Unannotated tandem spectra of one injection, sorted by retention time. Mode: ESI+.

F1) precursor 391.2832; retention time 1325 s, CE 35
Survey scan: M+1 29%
Product m/z  Relative intensity
148.9994  60
150.0107  5
166.9061  56
168.0112  21
256.9335  9
262.0735  3
278.8870  30
279.9485  100
346.9833  5
350.9852  5
373.8572  16

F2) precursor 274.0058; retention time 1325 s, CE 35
Product m/z  Relative intensity
94.9771  7
105.0281  17
120.9265  2
125.0227  10
145.0030  4
147.0701  10
150.9124  11
161.1761  3
177.1058  24
185.0949  42
191.0422  42
204.1337  14
212.9144  6
215.1089  32
217.2118  19
217.9898  19
227.9630  9
229.7970  11
231.8095  5
233.0247  73
238.7342  9
246.7730  4
255.2859  100
255.9586  28
258.0429  19

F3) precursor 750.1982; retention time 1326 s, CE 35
Product m/z  Relative intensity
592.2423  46
648.6227  36
705.3710  100
713.5585  23

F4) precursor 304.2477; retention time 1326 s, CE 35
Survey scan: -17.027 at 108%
Product m/z  Relative intensity
143.0660  4
162.1029  5
189.1205  13
199.1978  2
201.1294  2
213.9151  5
220.8563  5
258.1152  2
259.1013  4
261.0463  2
262.9283  55
263.9208  29
280.9250  5
285.8578  25
286.8909  100
297.7976  2

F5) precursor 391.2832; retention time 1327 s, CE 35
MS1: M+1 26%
Product m/z  Relative intensity
148.8889  45
150.0253  100
166.9115  32
168.0802  4
202.1718  8
215.2109  14
236.2587  29
266.1080  3
278.9966  12
280.1658  68
336.8130  15
345.7709  26
351.1622  3
374.0736  34
375.1573  31

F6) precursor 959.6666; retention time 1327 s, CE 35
Product m/z  Relative intensity
316.8890  8
835.1129  100
842.8038  18
949.5490  36

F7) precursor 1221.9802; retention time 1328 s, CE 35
Product m/z  Relative intensity
434.6991  4
603.8281  6
655.3181  11
763.3496  3
766.5212  4
778.0807  30
827.0306  5
878.0883  18
878.8962  15
890.2560  15
978.1708  25
979.0437  13
989.9490  44
991.0530  27
1089.9817  100
1090.8710  6
1202.0970  5
1216.5317  20

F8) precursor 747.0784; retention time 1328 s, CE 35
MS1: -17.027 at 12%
Product m/z  Relative intensity
267.8695  55
320.6606  49
386.9247  57
679.6624  45
692.8946  100
728.5002  34

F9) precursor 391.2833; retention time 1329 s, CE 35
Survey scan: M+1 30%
Product m/z  Relative intensity
149.0071  100
149.9057  35
166.8228  28
167.8567  27
195.9344  8
252.2865  7
260.1966  20
260.9510  9
278.7444  27
280.3328  32
330.0888  14
334.2947  6
346.8939  40
351.1700  9
352.2044  2
355.8387  4
361.2871  4
375.1222  16
382.8896  21

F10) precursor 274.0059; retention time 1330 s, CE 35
Product m/z  Relative intensity
149.1652  20
185.0118  10
203.1706  35
211.2566  10
231.1766  59
233.0624  46
246.2252  100
251.0555  12
255.2514  72
256.1566  89

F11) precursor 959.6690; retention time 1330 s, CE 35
Product m/z  Relative intensity
358.7086  100
390.2516  27
584.7686  4
880.6995  5
933.0166  22
941.0212  8

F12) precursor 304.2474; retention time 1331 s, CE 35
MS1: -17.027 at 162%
Product m/z  Relative intensity
99.0493  1
199.0717  15
203.9696  2
214.1294  2
218.9364  1
223.1805  5
227.7731  2
250.9211  4
258.0658  14
258.8862  2
260.1289  1
262.8529  55
263.9408  14
275.8025  7
280.7452  10
281.8665  1
283.2753  3
286.1818  48
287.0516  100

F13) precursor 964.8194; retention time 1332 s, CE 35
Product m/z  Relative intensity
327.2823  12
369.8185  15
954.9709  100

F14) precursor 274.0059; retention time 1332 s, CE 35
Product m/z  Relative intensity
144.8977  6
149.9862  2
156.0849  2
163.0807  21
176.9597  4
187.0738  6
189.1448  9
203.2224  15
217.1027  23
228.1154  9
229.9030  3
231.2243  7
232.9850  100
244.0704  3
245.2503  26
245.8641  15
250.8370  13
255.2415  50
255.8879  29

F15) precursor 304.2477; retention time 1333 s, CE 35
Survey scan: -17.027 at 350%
Product m/z  Relative intensity
111.0863  1
120.9435  2
147.0096  3
163.0666  4
228.0245  4
233.2624  2
246.0071  3
258.8192  8
260.2214  3
263.0146  46
263.9433  30
283.2387  38
286.1677  53
286.9728  100
291.8691  2
294.6918  4

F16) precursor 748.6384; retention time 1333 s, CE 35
Product m/z  Relative intensity
511.2407  100
665.7115  48
710.6312  88
729.0402  42

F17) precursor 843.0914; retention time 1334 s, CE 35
Product m/z  Relative intensity
675.2302  100
801.7827  57

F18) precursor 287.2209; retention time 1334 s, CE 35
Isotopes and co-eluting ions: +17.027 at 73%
Product m/z  Relative intensity
119.0052  2
135.1124  3
148.9412  2
161.0417  11
171.0844  4
172.8874  16
174.9311  13
177.0867  19
186.8794  3
188.8139  5
191.2173  22
198.9969  21
205.1588  19
215.1718  4
222.9038  2
225.0173  4
229.1015  4
231.1015  13
240.7346  9
242.9619  2
246.1969  13
246.9351  2
251.2422  9
258.2058  5
259.1430  8
261.0116  3
269.2784  100
271.1549  2

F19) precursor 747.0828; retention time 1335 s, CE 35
Product m/z  Relative intensity
573.6133  3
683.2947  46
704.7836  13
710.9166  11
722.9439  100
728.8858  9
734.7978  9

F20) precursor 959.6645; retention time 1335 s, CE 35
Product m/z  Relative intensity
334.6954  12
465.9760  14
919.8020  63
924.3655  100
932.5544  16

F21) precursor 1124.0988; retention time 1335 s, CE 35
Product m/z  Relative intensity
680.2815  33
785.8880  100
1049.3792  37
1078.7627  14
1087.5601  66

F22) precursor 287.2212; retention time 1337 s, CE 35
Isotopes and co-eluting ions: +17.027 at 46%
Product m/z  Relative intensity
135.0490  8
157.0965  5
163.0222  5
171.1917  15
173.2164  3
176.0595  5
177.1832  2
186.9773  9
189.2025  12
198.9948  33
202.9031  7
212.9360  33
216.0951  3
224.9125  26
229.0827  33
231.0569  22
240.7793  6
243.0157  9
246.1138  7
247.1920  2
262.8380  5
264.8922  5
267.0081  19
269.1603  100
270.1605  9
270.9152  5

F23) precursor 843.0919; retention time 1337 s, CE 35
Product m/z  Relative intensity
680.2693  100

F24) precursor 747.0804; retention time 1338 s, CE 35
Product m/z  Relative intensity
522.0190  78
702.7361  100
710.9946  31
728.4561  84
729.7541  33
734.8027  12

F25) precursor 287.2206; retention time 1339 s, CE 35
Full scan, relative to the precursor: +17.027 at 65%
Product m/z  Relative intensity
152.9178  5
163.1492  10
198.8885  13
215.1848  11
223.1115  12
228.1265  4
229.2311  11
245.1368  37
245.9044  35
251.1199  10
259.0815  23
269.2320  100
270.9024  3

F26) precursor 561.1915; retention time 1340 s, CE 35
Product m/z  Relative intensity
515.2639  60
519.8720  49
524.8399  100
530.2272  98

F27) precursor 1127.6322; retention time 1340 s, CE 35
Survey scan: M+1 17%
Product m/z  Relative intensity
333.0572  71
679.0752  100
1100.5570  60
1118.8035  60

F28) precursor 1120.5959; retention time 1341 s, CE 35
Product m/z  Relative intensity
361.2585  29
588.7611  22
788.0070  65
990.0676  62
1107.4167  100
1116.8011  31

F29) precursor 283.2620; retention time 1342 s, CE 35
Product m/z  Relative intensity
96.9207  4
138.9046  3
152.8944  5
167.0774  11
211.1301  2
213.1993  4
241.1312  26
242.1066  12
255.0652  8
265.2908  100

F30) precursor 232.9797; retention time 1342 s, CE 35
Product m/z  Relative intensity
176.8954  2
187.0827  1
191.8588  100
209.8428  13
217.9852  11

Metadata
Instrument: LTQ-FT (Thermo Fisher Scientific)
Sample: blank injection
Dataset: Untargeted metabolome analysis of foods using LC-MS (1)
